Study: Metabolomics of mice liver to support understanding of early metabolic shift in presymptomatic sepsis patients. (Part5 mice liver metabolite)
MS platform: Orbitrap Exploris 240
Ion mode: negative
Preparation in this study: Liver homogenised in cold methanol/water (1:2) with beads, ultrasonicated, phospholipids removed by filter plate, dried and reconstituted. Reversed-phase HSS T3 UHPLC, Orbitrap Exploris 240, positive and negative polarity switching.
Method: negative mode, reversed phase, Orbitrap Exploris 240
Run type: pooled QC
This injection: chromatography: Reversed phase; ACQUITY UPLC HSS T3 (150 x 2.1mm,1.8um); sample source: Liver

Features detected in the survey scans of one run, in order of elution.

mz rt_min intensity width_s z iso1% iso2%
165.844 5.72 4.1e4 16 - - -
332.183 5.72 4.1e4 3 - - -
219.845 5.73 2.7e5 32 - - -
221.842 5.73 1.6e5 12 - - -
231.135 5.73 9.1e4 3 - - -
257.819 5.73 8.0e4 12 - - -
201.889 5.73 8.0e4 12 - - -
346.162 5.73 7.3e4 3 - - -
265.851 5.73 6.4e4 32 - - -
91.912 5.73 5.9e4 13 - - -
189.870 5.73 4.7e4 12 - - -
267.848 5.73 4.6e4 12 - - -
338.136 5.74 7.2e4 3 - - -
275.880 5.74 5.5e4 12 - - -
344.055 5.74 5.0e4 3 - - -
389.053 5.74 5.0e4 3 - - -
379.024 5.74 4.7e4 3 - - -
122.894 5.74 4.6e4 15 - - -
368.995 5.74 4.2e4 3 - - -
235.858 5.74 3.8e4 11 - - -
239.903 5.75 1.9e5 57 - - -
371.266 5.75 7.8e4 3 - - -
199.899 5.75 6.1e4 12 - - -
316.801 5.75 5.7e4 33 - - -
360.178 5.75 5.2e4 3 - - -
453.786 5.75 4.6e4 33 - - -
352.064 5.75 4.0e4 4 - - -
197.902 5.76 1.8e5 12 - - -
168.836 5.76 9.4e4 33 - - -
129.867 5.76 8.6e4 12 - - -
238.875 5.76 7.9e4 12 - - -
511.793 5.76 7.3e4 28 1 23 -
248.904 5.76 7.2e4 12 - - -
213.873 5.76 6.5e4 11 - - -
727.343 5.76 6.4e4 3 - - -
303.913 5.76 6.2e4 12 - - -
153.913 5.76 5.5e4 12 - - -
233.861 5.76 5.5e4 32 - - -
234.924 5.76 4.9e4 12 - - -
155.897 5.76 3.9e4 59 - - -
174.829 5.76 3.8e4 16 - - -
279.135 5.78 2.3e5 3 - - -
144.923 5.78 1.4e5 3 - - -
173.926 5.78 1.2e5 3 - - -
119.908 5.78 9.0e4 4 - - -
85.947 5.78 8.2e4 4 - - -
133.907 5.78 7.8e4 8 - - -
187.873 5.78 7.8e4 12 - - -
228.846 5.78 7.0e4 12 - - -
273.109 5.78 6.9e4 3 - - -
252.916 5.78 5.9e4 12 - - -
543.326 5.78 4.8e4 3 - - -
242.887 5.78 4.4e4 13 - - -
101.934 5.78 4.3e4 2 - - -
496.791 5.78 3.8e4 10 - - -
317.020 5.79 2.5e5 3 - - -
259.130 5.79 2.1e5 3 1 13 -
358.198 5.79 1.2e5 3 - - -
421.209 5.79 1.1e5 3 - - -
380.942 5.79 9.2e4 3 - - -
304.996 5.79 6.7e4 3 - - -
365.974 5.79 5.4e4 3 - - -
290.115 5.79 4.8e4 3 - - -
403.068 5.79 4.2e4 3 - - -
277.119 5.79 3.8e4 3 - - -
345.973 5.80 2.6e5 3 - - -
272.024 5.80 2.1e5 3 - - -
309.997 5.80 1.5e5 2 - - -
318.029 5.80 1.4e5 3 - - -
288.067 5.80 1.4e5 3 - - -
281.099 5.80 1.1e5 3 - - -
417.953 5.80 1.1e5 3 - - -
286.091 5.80 7.7e4 3 - - -
402.979 5.80 6.9e4 3 - - -
386.016 5.80 6.7e4 3 - - -
269.020 5.80 5.3e4 3 - - -
370.994 5.80 4.9e4 5 - - -
254.080 5.80 4.6e4 3 - - -
331.005 5.80 4.2e4 3 - - -
589.286 5.80 4.2e4 3 - - -
361.971 5.80 4.1e4 3 - - -
380.031 5.81 1.1e5 3 - - -
370.002 5.81 9.3e4 3 - - -
380.183 5.81 8.2e4 3 - - -
359.974 5.81 6.8e4 3 - - -
335.034 5.81 3.8e4 3 - - -
247.112 5.82 1.9e5 3 - - -
382.101 5.82 1.1e5 3 - - -
272.162 5.82 4.1e4 5 - - -
286.177 5.83 8.2e4 4 - - -
245.114 5.84 1.8e5 3 - - -
332.031 5.84 6.8e4 3 - - -
456.294 5.84 5.5e4 3 - - -
475.220 5.84 4.6e4 3 - - -
366.016 5.86 1.3e5 3 - - -
355.987 5.86 1.0e5 3 - - -
227.104 5.86 8.8e4 3 - - -
345.958 5.86 7.6e4 3 - - -
130.087 5.86 4.5e4 3 - - -
325.989 5.87 2.7e5 3 - - -
